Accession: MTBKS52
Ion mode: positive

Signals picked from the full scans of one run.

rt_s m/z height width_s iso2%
1038 597.616 5.8e1 7 -
1038 643.590 4.1e1 3 -
1038 355.279 4.1e1 13 -
1038 541.547 3.9e1 10 -
1038 693.688 3.9e1 8 -
1038 705.704 3.7e1 6 -
1038 870.779 3.5e1 7 -
1038 401.942 3.3e1 6 -
1038 1042.801 2.3e1 4 -
1038 447.904 2.0e1 4 -
1038 485.496 1.5e1 3 -
1039 544.491 4.6e1 7 -
1039 575.400 3.3e1 6 -
1039 468.454 3.3e1 4 -
1039 974.806 2.9e1 11 -
1039 466.431 2.6e1 5 -
1039 313.235 2.2e1 8 -
1039 304.975 1.8e1 6 -
1039 327.255 1.8e1 4 -
1039 605.573 7.3e1 3 -
1039 575.527 5.6e1 3 -
1039 838.835 4.5e1 16 -
1039 573.510 4.4e1 11 -
1039 666.807 3.6e1 4 -
1039 509.477 3.1e1 6 -
1040 508.482 6.0e1 9 -
1040 496.481 5.7e1 11 -
1040 528.535 4.9e1 5 -
1040 612.639 3.6e1 4 -
1040 480.446 3.3e1 7 -
1040 530.475 3.3e1 8 -
1040 470.468 2.8e1 10 -
1040 724.675 2.7e1 3 -
1040 102.091 1.6e1 3 -
1040 485.363 1.6e1 4 -
1040 701.387 1.5e1 4 -
1040 581.583 7.1e1 3 -
1040 561.506 6.5e1 9 -
1040 634.870 6.4e1 13 -
1040 633.615 6.3e1 8 -
1040 677.660 5.4e1 8 -
1040 532.485 4.6e1 6 -
1040 714.668 4.3e1 4 -
1040 518.460 3.8e1 6 -
1040 500.510 3.2e1 7 -
1040 468.447 3.2e1 6 -
1040 756.716 2.9e1 6 -
1040 735.752 2.3e1 5 -
1040 754.713 2.1e1 5 -
1041 734.768 5.2e1 7 -
1041 670.628 4.9e1 4 -
1041 679.689 4.3e1 5 -
1041 514.535 3.8e1 4 -
1041 786.772 1.5e1 4 -
1041 706.705 5.3e1 6 -
1041 718.720 4.4e1 9 -
1041 671.623 3.9e1 9 -
1041 507.460 3.1e1 7 -
1041 699.649 2.9e1 4 -
1041 673.882 2.9e1 6 -
1041 505.452 2.3e1 3 -
1041 696.729 2.1e1 5 -
1042 546.500 6.9e1 18 -
1042 587.524 5.2e1 19 -
1042 675.653 5.0e1 4 -
1042 558.494 4.6e1 3 -
1042 626.652 4.5e1 4 -
1042 715.687 3.4e1 5 -
1042 641.568 3.3e1 4 -
1042 513.515 2.5e1 6 -
1042 700.664 6.8e1 11 -
1042 686.433 5.0e1 6 -
1042 406.328 4.5e1 5 -
1042 326.877 3.7e1 13 -
1042 533.481 3.4e1 6 -
1042 454.436 2.3e1 4 -
1042 543.450 2.2e1 3 -
1042 462.848 2.0e1 4 -
1043 603.551 6.0e1 2 -
1043 665.665 5.6e1 10 -
1043 702.679 5.6e1 7 -
1043 645.616 5.6e1 3 -
1043 684.637 5.2e1 5 -
1043 627.559 4.9e1 12 -
1043 492.441 3.6e1 6 -
1043 906.817 3.3e1 12 -
1043 605.890 3.2e1 4 -
1043 739.673 1.7e1 4 -
1043 556.581 4.8e1 3 -
1043 754.731 2.3e1 5 -
1043 841.779 1.3e1 3 -
1044 642.588 6.8e1 3 -
1044 597.608 6.1e1 16 -
1044 523.497 5.3e1 5 -
1044 422.335 4.8e1 5 -
1044 521.483 4.1e1 6 -
1044 559.494 3.8e1 13 -
1044 464.424 2.8e1 7 -
1044 938.763 2.7e1 2 -
1044 600.546 7.0e1 10 -
1044 546.507 6.4e1 3 -
1044 716.701 5.9e1 14 -
1044 583.598 5.2e1 4 -
1044 712.668 3.6e1 7 -
1044 484.482 3.6e1 12 -
1044 466.437 2.9e1 3 -
1044 486.498 2.5e1 7 -
1044 186.146 2.3e1 4 -
1045 686.658 6.7e1 4 -
1045 553.553 6.6e1 5 -
1045 617.576 5.9e1 4 -
1045 629.579 5.3e1 11 -
1045 511.500 3.3e1 3 -
1045 726.681 3.1e1 6 -
1045 764.521 2.9e1 5 -
1045 570.481 4.7e1 11 -
1045 668.616 4.4e1 4 -
1045 533.475 4.3e1 6 -
1045 706.720 4.1e1 7 -
1045 667.681 3.2e1 8 -
1045 369.295 2.3e1 5 -
1045 493.462 2.0e1 3 -
1046 670.617 5.9e1 4 -
1046 703.679 4.6e1 10 -
1046 657.602 4.2e1 4 -
1046 802.793 4.1e1 4 -
1046 673.903 2.9e1 5 -
1046 452.410 2.9e1 6 -
1046 642.595 6.7e1 6 -
1046 603.560 5.7e1 3 -
1046 691.680 4.8e1 4 -
1046 626.561 4.8e1 4 -
1046 838.826 4.8e1 3 -
1046 545.470 4.1e1 8 -
1046 555.553 3.9e1 4 -
1046 717.711 2.8e1 6 -
1046 313.239 2.4e1 4 -
1046 773.800 2.4e1 5 -
1047 520.485 7.0e1 10 -
1047 692.701 7.0e1 10 -
1047 655.575 4.0e1 6 -
1047 530.462 2.7e1 3 -
1047 688.667 6.8e1 3 -
1047 575.525 6.6e1 22 -
1047 637.641 6.5e1 12 -
1047 549.510 6.1e1 12 -
1047 561.513 5.8e1 3 -
1047 615.544 5.1e1 8 -
1047 537.917 2.6e1 5 -
1047 438.402 1.9e1 4 -
1047 585.617 1.3e1 5 -
1048 652.677 7.2e1 6 -
1048 498.904 7.2e1 7 -
1048 631.583 5.9e1 3 -
1048 611.626 5.8e1 5 -
1048 539.535 5.8e1 22 -
1048 413.265 5.3e1 3 -
1048 673.626 4.3e1 8 -
1048 643.597 4.3e1 6 -
1048 497.482 3.3e1 4 -
1048 623.502 2.2e1 5 -
1048 436.376 1.7e1 6 -
1048 546.494 6.7e1 4 -
1048 603.547 6.4e1 3 -
1048 512.512 6.1e1 17 -
1048 583.592 5.1e1 6 -
1048 555.460 2.3e1 4 -
1049 633.610 7.2e1 11 -
1049 589.548 7.1e1 3 -
1049 651.652 6.4e1 7 -
1049 704.694 5.8e1 16 -
1049 535.497 4.8e1 13 -
1049 716.694 4.6e1 7 -
1049 712.678 3.4e1 5 -
1049 500.522 3.0e1 10 -
1049 938.754 3.0e1 7 -
1049 760.764 2.8e1 8 -
1049 517.452 2.6e1 11 -
1049 527.547 2.6e1 7 -
1049 746.737 2.5e1 3 -
1049 748.765 2.3e1 7 -
1049 705.846 1.8e1 3 -
1049 803.807 1.8e1 3 -
1049 656.605 6.8e1 10 -
1049 537.513 4.9e1 8 -
1049 506.467 4.9e1 11 -
1049 615.557 4.8e1 14 -
1049 714.679 4.7e1 22 -
1049 513.519 3.5e1 6 -
1049 689.510 2.3e1 3 -
1049 475.403 1.4e1 3 -
1050 623.627 7.1e1 9 -
1050 700.674 5.9e1 7 -
1050 406.333 4.5e1 11 -
1050 698.666 4.4e1 3 -
1050 906.830 3.1e1 4 -
1050 393.302 2.7e1 9 -
1050 754.719 2.5e1 2 -
1050 756.752 2.3e1 4 -
1050 909.783 1.4e1 3 -
1050 518.472 3.6e1 3 -
1050 544.490 3.2e1 7 -
1050 102.087 2.9e1 12 -
1050 464.416 2.3e1 5 -
1050 758.760 2.3e1 6 -
1050 429.315 1.8e1 5 -
1050 270.974 1.4e1 6 -
1051 558.498 5.4e1 7 -
1051 547.493 4.8e1 21 -
1051 643.586 4.5e1 6 -
1051 492.449 3.9e1 5 -
1051 559.499 3.7e1 7 -
1051 740.696 3.1e1 10 -
1051 186.150 2.2e1 3 -
1051 631.598 6.7e1 9 -
1051 597.597 5.8e1 7 -
1051 696.663 4.5e1 6 -
1051 401.938 3.9e1 9 -
1051 341.266 2.5e1 4 -
1051 697.637 2.3e1 6 -
1051 107.969 1.6e1 5 -
1052 510.499 6.6e1 10 -
1052 675.654 5.7e1 4 -
1052 469.925 5.2e1 14 -
1052 498.499 4.2e1 7 -
1052 730.716 3.9e1 3 -
1052 557.463 3.9e1 6 -
1052 708.502 1.8e1 5 -
1052 515.545 1.6e1 7 -
1052 649.646 7.4e1 8 -
1052 704.703 6.2e1 5 -
1052 665.652 5.7e1 5 -
1052 673.643 4.0e1 4 -
1052 724.692 3.1e1 6 -
1052 530.467 2.9e1 4 -
1052 242.920 2.6e1 8 -
1052 502.431 1.7e1 4 -
1052 741.681 1.4e1 5 -
1053 672.630 6.8e1 8 -
1053 651.657 5.7e1 3 -
1053 685.445 5.6e1 4 -
1053 541.548 4.6e1 12 -
1053 687.651 4.3e1 6 -
1053 726.690 3.5e1 8 -
1053 521.480 3.2e1 13 -
1053 147.933 3.1e1 17 -
1053 519.466 2.9e1 12 -
1053 655.591 2.7e1 8 -
1053 470.480 2.5e1 4 -
1053 136.021 1.6e1 10 -
1053 569.474 1.5e1 4 -
1053 508.484 6.5e1 12 -
1053 647.619 5.9e1 6 -
1053 532.483 5.7e1 9 -
1053 496.485 5.4e1 4 -
1053 617.578 5.2e1 3 -
1053 679.682 5.1e1 12 -
1053 587.526 5.0e1 14 -
1053 542.566 3.2e1 6 -
1054 628.577 6.4e1 16 -
1054 686.652 5.9e1 18 -
1054 702.675 5.3e1 11 -
1054 597.495 3.3e1 12 -
1054 129.988 5.1e1 17 -
1054 665.670 4.7e1 5 -
1054 707.722 2.5e1 9 -
1055 569.579 5.6e1 23 -
1055 587.515 4.0e1 9 -
1055 528.436 2.0e1 7 -
1055 671.605 3.4e1 4 -
1055 571.489 3.1e1 7 -
1055 687.661 2.9e1 5 -
1055 462.849 2.7e1 5 -
1056 638.648 7.1e1 3 -
1056 413.273 5.5e1 6 -
1056 520.484 5.4e1 3 -
1056 171.186 5.3e1 4 -
1056 102.126 4.7e1 5 -
1056 666.819 3.9e1 5 -
1056 717.692 3.1e1 6 -
1056 355.281 1.9e1 4 -
1056 651.855 1.5e1 5 -
1057 692.684 5.4e1 5 -
1057 615.568 4.6e1 5 -
1057 716.704 4.4e1 10 -
1057 588.545 7.1e1 4 -
1057 611.633 4.2e1 3 -
1057 1414.659 1.9e1 5 -
1057 102.090 1.2e1 3 -
1058 579.573 4.8e1 3 -
1058 612.627 4.7e1 3 -
1058 698.658 3.7e1 5 -
1058 871.783 1.6e1 4 -
1058 438.402 1.3e1 3 -
1058 560.510 6.6e1 4 -
1058 115.085 5.6e1 7 -
1058 637.651 4.9e1 3 -
1058 605.899 4.2e1 5 -
1058 720.741 4.1e1 4 -
1058 625.650 4.1e1 3 -
1058 401.938 3.9e1 4 -
1058 523.500 3.5e1 3 -
1058 945.836 3.2e1 3 -
1058 1142.732 2.9e1 10 -
1058 227.959 2.4e1 8 -
1058 975.807 1.9e1 4 -
1058 264.932 1.3e1 6 -
1059 640.626 6.5e1 4 -
1059 1178.789 5.8e1 4 -
1059 700.658 5.3e1 3 -
1059 802.793 5.3e1 19 -
1059 1314.743 4.5e1 11 -
1059 923.812 1.8e1 3 -
1059 604.852 1.7e1 4 -
1059 692.699 6.7e1 3 -
1059 651.662 5.1e1 4 -
1059 613.550 4.6e1 3 -
1059 938.760 4.4e1 7 -
1059 1006.746 3.8e1 5 -
1059 657.611 3.4e1 5 -
1059 484.478 2.5e1 5 -
1060 621.611 5.5e1 5 -
1060 537.916 4.5e1 8 -
1060 584.602 4.4e1 9 -
1060 537.519 4.2e1 5 -
1060 716.694 4.0e1 4 -
1060 547.484 3.1e1 5 -
1060 1210.723 2.9e1 10 -
1060 854.816 2.5e1 3 -
1060 490.434 2.4e1 11 -
1060 1414.692 2.3e1 4 -
1060 1518.706 2.1e1 4 -
1060 1178.770 6.5e1 6 -
1060 1246.769 5.9e1 7 -
1060 643.587 4.6e1 4 -
1060 741.876 4.6e1 8 -
1060 627.558 3.8e1 5 -
1060 513.530 1.7e1 4 -
1060 1482.657 1.4e1 4 -
1061 574.529 6.8e1 7 -
1061 469.925 6.2e1 12 -
1061 700.669 4.3e1 3 -
1061 703.855 3.4e1 7 -
1061 1058.771 2.2e1 8 -
1061 727.699 2.0e1 4 -
1061 690.683 6.1e1 8 -
1061 870.779 4.3e1 8 -
1061 1074.744 4.3e1 6 -
1061 694.717 3.8e1 3 -
1061 945.821 3.5e1 7 -
1061 703.677 3.3e1 5 -
1061 839.829 2.8e1 7 -
1062 663.644 4.4e1 4 -
1062 509.485 2.8e1 9 -
1062 567.880 2.2e1 5 -
1062 581.575 7.0e1 10 -
1062 551.525 6.5e1 9 -
1062 617.571 6.1e1 9 -
1062 496.486 4.3e1 8 -
1062 671.623 3.7e1 4 -
1062 1081.804 3.1e1 9 -
1062 758.746 2.8e1 5 -
1062 462.850 1.9e1 3 -
1063 601.541 5.9e1 8 -
1063 546.496 5.7e1 12 -
1063 673.884 4.7e1 10 -
1063 691.681 3.8e1 8 -
1063 667.688 3.6e1 8 -
1063 730.720 3.6e1 6 -
1063 726.697 3.5e1 5 -
1063 683.620 3.0e1 4 -
1063 313.234 1.4e1 4 -
1063 600.550 6.6e1 11 -
1063 589.540 6.1e1 10 -
1063 642.592 5.6e1 12 -
1063 670.632 5.6e1 6 -
1063 809.856 4.5e1 5 -
1063 401.940 4.2e1 5 -
1063 714.676 3.9e1 7 -
1063 528.542 3.4e1 7 -
1063 227.954 2.1e1 5 -
1064 688.673 6.7e1 7 -
1064 512.513 5.6e1 12 -
1064 704.696 5.3e1 8 -
1064 511.496 3.0e1 12 -
1064 294.941 2.4e1 7 -
1064 503.428 1.8e1 6 -
1064 672.633 7.3e1 6 -
1064 633.613 7.1e1 3 -
1064 560.514 6.0e1 6 -
1064 539.535 5.4e1 5 -
1064 718.709 4.9e1 6 -
1064 535.498 4.5e1 7 -
1064 673.628 3.9e1 5 -
1064 506.463 3.8e1 5 -
1064 870.769 3.4e1 7 -
1064 413.276 3.3e1 2 -
1064 482.470 3.3e1 5 -
1064 242.929 3.3e1 5 -
1064 710.644 2.7e1 3 -
